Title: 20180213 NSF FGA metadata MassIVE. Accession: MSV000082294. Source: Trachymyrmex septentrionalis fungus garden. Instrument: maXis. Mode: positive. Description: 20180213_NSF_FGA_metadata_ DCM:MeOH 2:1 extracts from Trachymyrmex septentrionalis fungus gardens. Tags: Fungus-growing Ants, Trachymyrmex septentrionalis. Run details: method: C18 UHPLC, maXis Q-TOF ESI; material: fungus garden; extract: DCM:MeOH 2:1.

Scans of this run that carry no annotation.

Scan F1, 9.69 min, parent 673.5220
177.087 100
178.089 19
179.102 6
193.117 50
212.064 4
261.146 4
265.177 22
337.232 53
338.237 7
353.267 5
425.325 6
497.385 7
498.384 13
671.506 6

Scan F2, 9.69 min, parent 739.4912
155.012 8
175.076 7
193.077 7
198.983 7
270.138 6
293.061 7
307.348 6
350.186 6
480.326 8
523.468 10
598.865 7
737.345 10
737.686 6
739.494 100

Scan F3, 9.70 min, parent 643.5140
107.042 4
113.092 5
177.088 100
179.109 4
193.118 62
251.151 4
323.216 5
334.142 5
335.160 5
337.231 27
338.237 13
353.271 6
497.374 20
498.379 7

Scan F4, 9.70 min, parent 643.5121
177.086 100
178.090 9
179.105 2
193.119 52
209.153 2
265.179 4
337.235 45
338.239 7
353.266 4
398.320 2
486.651 2
497.383 14
497.421 3
498.370 5

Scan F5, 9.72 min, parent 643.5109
124.088 5
177.086 100
178.093 12
179.100 5
181.058 4
191.105 4
193.118 60
194.118 8
209.149 6
235.171 4
265.182 4
337.234 47
338.234 5
497.376 20

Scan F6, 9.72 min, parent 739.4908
281.223 11
287.082 10
299.089 10
455.193 13
511.266 10
513.147 11
567.333 38
575.435 16
623.394 24
624.396 22
679.448 18
701.449 14
734.479 10
739.500 100

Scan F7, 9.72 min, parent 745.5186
149.129 11
177.160 10
195.002 23
235.131 11
294.245 12
347.782 11
452.720 11
463.311 10
551.494 15
701.431 42
702.430 30
703.432 13
743.516 12
745.519 100

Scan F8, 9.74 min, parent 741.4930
125.119 20
135.138 16
162.076 22
175.079 16
198.971 16
309.128 26
356.103 16
512.257 21
677.503 16
681.556 16
701.420 48
702.438 20
739.477 35
741.495 100

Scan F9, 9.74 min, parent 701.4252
95.013 12
195.000 19
239.073 14
239.237 18
260.109 13
289.100 12
305.185 11
313.275 11
527.487 13
535.442 13
563.460 30
563.506 100
644.113 13
701.420 22

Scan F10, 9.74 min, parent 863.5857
161.136 76
184.887 64
201.098 67
239.135 60
310.104 61
369.282 69
464.320 61
477.323 85
594.934 59
613.510 64
649.438 75
692.465 100
804.616 90
861.591 69

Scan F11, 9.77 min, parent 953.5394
107.048 12
163.112 14
415.176 9
527.292 7
563.229 100
564.230 17
619.293 37
620.293 15
675.350 31
676.353 12
729.289 6
731.429 24
732.429 12
733.423 7

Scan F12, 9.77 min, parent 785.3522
107.051 34
141.066 18
163.116 21
163.172 20
202.095 13
219.177 26
354.210 10
415.171 11
457.180 25
563.227 100
564.247 20
619.288 37
620.286 16
621.287 17

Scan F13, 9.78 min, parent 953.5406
119.097 8
163.108 24
353.174 8
415.175 12
471.242 8
563.230 100
564.227 37
619.285 25
620.293 20
675.350 49
676.369 9
711.280 11
731.419 27
732.422 23

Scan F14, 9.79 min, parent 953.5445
163.111 28
220.058 8
311.168 6
415.182 15
527.301 7
563.232 100
564.235 33
565.246 8
619.293 51
620.295 19
675.356 45
676.361 13
731.426 32
732.414 13

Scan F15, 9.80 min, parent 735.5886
148.084 11
163.112 29
206.115 12
279.132 36
391.259 100
392.256 32
409.259 28
427.278 12
521.397 40
623.460 24
651.525 12
732.427 28
733.418 30
735.588 24

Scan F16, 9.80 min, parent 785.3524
107.047 42
159.061 10
159.120 11
163.117 24
219.173 36
220.199 10
391.262 16
415.181 17
457.188 12
563.229 100
564.224 26
619.303 16
620.276 13
621.290 10

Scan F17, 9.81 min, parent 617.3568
163.111 6
205.119 7
219.176 100
220.179 22
259.172 6
333.115 18
334.126 6
335.100 10
336.129 15
351.132 25
352.127 7
475.176 13
476.179 6
540.008 13

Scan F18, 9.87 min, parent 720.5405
195.000 22
278.138 15
324.151 10
392.282 9
436.261 9
452.306 13
496.290 17
497.289 18
548.395 8
566.398 11
608.415 62
609.418 18
610.409 14
720.541 100

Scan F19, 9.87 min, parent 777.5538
147.063 21
223.097 19
237.072 20
249.074 55
265.066 29
267.088 75
281.045 19
285.096 28
348.138 20
551.278 21
663.396 26
717.534 24
774.500 23
775.530 100

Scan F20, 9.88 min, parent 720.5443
195.002 15
217.091 8
234.146 13
260.130 10
278.138 9
390.260 9
436.268 8
452.299 9
496.289 18
498.284 8
577.513 10
608.417 84
609.404 13
720.541 100

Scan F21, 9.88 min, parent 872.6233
334.166 7
362.155 8
365.234 6
378.175 5
380.178 7
438.242 5
503.275 5
586.285 5
700.457 6
761.497 9
812.603 8
813.582 6
870.594 14
872.626 100

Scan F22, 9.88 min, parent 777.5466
117.956 7
221.109 11
223.098 13
249.078 15
265.068 13
267.083 12
268.080 8
285.097 9
297.152 7
417.116 8
720.516 9
775.001 7
775.534 32
777.548 100

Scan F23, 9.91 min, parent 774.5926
219.172 36
220.178 14
240.093 12
249.072 16
497.341 14
511.354 85
512.354 66
513.374 15
555.419 26
556.417 13
568.420 14
717.522 14
759.562 12
774.591 100

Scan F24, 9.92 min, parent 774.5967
163.111 9
219.171 58
267.088 11
293.188 13
305.192 14
455.301 8
497.334 15
511.353 100
512.351 46
514.360 10
553.406 9
555.421 27
556.424 9
556.458 8

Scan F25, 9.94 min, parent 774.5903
203.143 14
219.174 60
293.189 13
497.332 10
498.335 10
511.359 100
512.365 50
513.371 31
553.417 17
554.412 11
555.421 33
556.425 13
759.578 12
774.595 97

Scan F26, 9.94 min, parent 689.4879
123.114 7
167.999 7
173.077 7
181.114 8
223.188 7
465.254 13
549.480 7
552.929 6
577.363 37
578.368 8
615.455 5
648.214 5
686.425 5
689.496 100

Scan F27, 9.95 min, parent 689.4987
119.954 4
135.970 4
149.056 5
203.091 5
283.096 6
307.037 4
389.045 4
466.254 4
467.257 4
577.319 4
577.367 21
578.368 9
579.381 8
689.488 100

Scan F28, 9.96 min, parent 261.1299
128.057 9
138.992 9
165.095 12
177.120 10
193.900 8
197.074 8
202.093 10
215.891 8
216.079 8
217.176 11
222.124 12
226.891 7
259.109 8
261.131 100

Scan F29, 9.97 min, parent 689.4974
148.929 3
195.038 3
240.054 3
241.067 4
411.150 3
449.176 3
465.247 5
577.368 12
577.412 4
578.375 4
579.353 4
686.434 3
687.605 3
689.492 100

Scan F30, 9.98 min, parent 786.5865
184.099 3
267.001 4
279.079 8
319.141 4
376.328 5
415.168 3
487.713 4
618.363 4
674.462 13
675.473 5
677.548 4
782.914 4
784.571 19
786.590 100

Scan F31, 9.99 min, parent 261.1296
173.106 7
187.149 6
202.134 5
210.880 5
220.866 5
228.884 10
238.880 9
259.172 5
261.128 100

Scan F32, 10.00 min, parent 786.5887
219.138 2
279.086 3
341.023 2
488.344 3
506.027 3
544.339 2
562.331 3
563.402 2
672.441 4
673.456 4
674.466 10
675.468 7
784.581 12
786.591 100

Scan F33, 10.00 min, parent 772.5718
194.127 19
269.096 10
335.222 27
391.277 35
392.287 11
394.323 12
426.295 13
480.032 10
527.446 12
554.953 10
567.210 12
575.428 22
749.991 11
772.567 100

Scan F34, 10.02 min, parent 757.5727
163.145 5
184.069 5
363.181 5
431.251 12
432.252 5
488.368 5
515.384 8
561.385 5
645.448 15
646.445 5
673.508 5
691.509 7
755.524 6
757.573 100

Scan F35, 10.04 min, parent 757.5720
95.063 4
173.154 3
190.130 3
388.238 3
431.258 9
432.260 4
515.391 15
516.350 4
562.389 4
645.453 15
646.410 4
646.465 3
755.522 3
757.572 100

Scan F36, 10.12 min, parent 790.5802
241.191 8
279.085 8
281.048 7
297.064 9
437.293 6
479.391 7
562.347 7
615.494 8
634.479 7
636.494 9
678.467 21
743.015 7
787.581 7
790.585 100

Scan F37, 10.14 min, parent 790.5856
152.099 14
233.109 12
290.128 11
325.203 10
510.314 12
551.755 15
568.989 12
679.459 14
694.977 13
787.557 16
787.583 15
787.981 11
788.054 11
790.586 100

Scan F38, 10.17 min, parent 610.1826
147.064 26
149.045 32
221.085 32
239.093 27
267.000 28
281.050 32
285.010 48
299.060 18
326.967 20
355.069 100
356.071 36
357.067 18
400.987 15
415.037 18

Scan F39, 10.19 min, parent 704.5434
190.122 53
245.122 31
263.124 21
286.145 94
287.142 30
304.156 82
322.166 100
350.162 33
416.282 21
434.286 73
462.291 51
563.500 21
591.379 24
704.536 59

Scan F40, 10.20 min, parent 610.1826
147.065 26
149.044 55
221.086 55
239.094 67
267.003 44
268.999 29
281.053 56
285.014 44
299.062 52
355.072 100
356.076 38
400.989 22
415.045 19
416.038 19

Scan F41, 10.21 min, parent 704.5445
190.118 30
245.114 17
276.156 18
286.143 100
287.145 25
304.148 41
322.164 79
350.157 29
434.287 41
435.289 17
462.282 38
563.496 33
591.376 19
704.534 25

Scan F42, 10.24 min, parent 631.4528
98.980 16
131.072 13
191.013 15
218.041 14
248.979 11
294.991 10
355.066 17
387.196 13
399.223 11
503.345 17
563.456 100
564.472 39
587.987 12
622.040 11

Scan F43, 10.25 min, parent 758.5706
107.085 8
123.119 8
184.083 7
199.047 13
203.097 7
214.069 100
215.073 23
243.017 6
249.039 7
251.095 6
306.028 12
324.144 7
515.375 7
756.503 7

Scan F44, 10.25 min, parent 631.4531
125.094 6
266.187 6
285.006 7
287.145 7
301.056 7
312.944 6
334.182 6
335.181 6
413.977 6
563.464 100
564.471 25
571.504 7
622.022 14
631.450 6

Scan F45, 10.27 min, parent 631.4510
174.987 9
195.063 10
224.051 11
310.968 10
445.250 10
479.939 10
517.351 11
523.271 14
563.460 100
563.562 12
564.466 42
628.591 11
629.521 9
629.562 11

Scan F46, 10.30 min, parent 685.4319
258.943 6
301.140 7
377.033 8
422.915 8
546.273 6
565.529 6
568.133 8
578.013 6
648.630 6
682.270 7
682.618 5
683.132 8
683.612 6
685.425 100

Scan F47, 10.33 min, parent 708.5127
439.198 25
440.210 4
495.264 94
496.267 30
497.267 6
551.326 100
552.328 31
553.326 7
607.389 87
608.392 38
609.400 6
663.451 45
664.452 19
665.460 5

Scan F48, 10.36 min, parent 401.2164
116.969 8
264.100 27
271.112 10
278.073 11
290.848 9
325.146 14
325.654 14
347.129 9
347.669 10
352.676 100
353.177 33
353.675 60
354.177 30
355.179 20

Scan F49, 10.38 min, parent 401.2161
117.960 24
147.116 26
177.992 23
231.066 16
297.117 15
309.983 19
339.987 17
343.290 17
345.667 15
352.682 100
353.189 29
353.679 20
354.181 73
357.278 16

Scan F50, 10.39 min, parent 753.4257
115.963 11
122.958 10
268.904 10
495.261 10
535.345 10
552.327 12
579.046 9
673.447 10
685.438 100
686.444 50
691.909 11
692.426 16
711.911 11
750.279 13

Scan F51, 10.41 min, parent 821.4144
154.092 14
155.072 18
158.106 14
315.017 15
323.185 12
511.022 20
565.208 11
628.570 11
663.454 11
685.434 100
686.452 29
745.529 12
767.490 14
818.595 34

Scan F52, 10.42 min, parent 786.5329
123.092 31
124.086 100
185.989 18
364.300 14
496.267 17
551.327 22
552.338 17
686.614 16
727.494 21
728.532 22
744.010 15
783.197 18
783.239 23
783.591 16

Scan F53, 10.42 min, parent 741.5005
117.959 11
181.029 12
198.976 21
237.054 13
271.096 11
331.081 20
460.324 15
497.038 12
685.427 53
739.385 15
739.453 12
739.509 17
739.809 18
741.504 100

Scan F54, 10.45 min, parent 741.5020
120.966 9
155.002 9
193.039 8
195.015 8
198.971 9
260.988 7
267.084 7
275.137 9
313.237 8
578.522 7
614.480 8
686.429 7
739.444 11
741.505 100

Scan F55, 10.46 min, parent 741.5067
134.976 5
148.961 5
164.009 6
176.989 5
193.022 6
195.008 6
198.969 6
235.098 8
281.033 5
415.221 5
421.257 6
685.428 7
739.469 5
741.507 100

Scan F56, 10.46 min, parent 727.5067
164.009 2
226.196 1
533.994 1
563.461 2
585.478 2
589.477 2
645.960 2
685.303 1
685.434 100
686.436 47
687.438 13
688.421 2
688.461 2
689.442 2

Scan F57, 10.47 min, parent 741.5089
116.000 3
148.935 4
164.004 4
195.001 3
200.084 3
287.205 3
289.057 4
331.082 3
351.189 3
362.143 4
507.395 3
636.949 3
685.433 4
741.507 100

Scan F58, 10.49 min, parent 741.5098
171.069 4
174.004 4
195.002 5
199.075 5
205.007 4
264.117 5
343.238 3
407.281 3
421.110 3
577.519 3
605.871 4
669.926 3
738.780 4
741.507 100

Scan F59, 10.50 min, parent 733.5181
107.967 10
158.985 11
204.036 10
242.054 14
426.933 10
426.995 10
455.353 10
533.008 14
553.395 10
589.524 11
590.520 9
729.626 13
731.574 19
733.510 100

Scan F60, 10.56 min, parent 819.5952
132.986 10
133.971 10
296.083 10
444.313 10
558.344 11
631.409 10
685.472 12
707.467 14
708.459 19
749.477 13
753.099 12
783.039 10
817.583 32
819.590 100
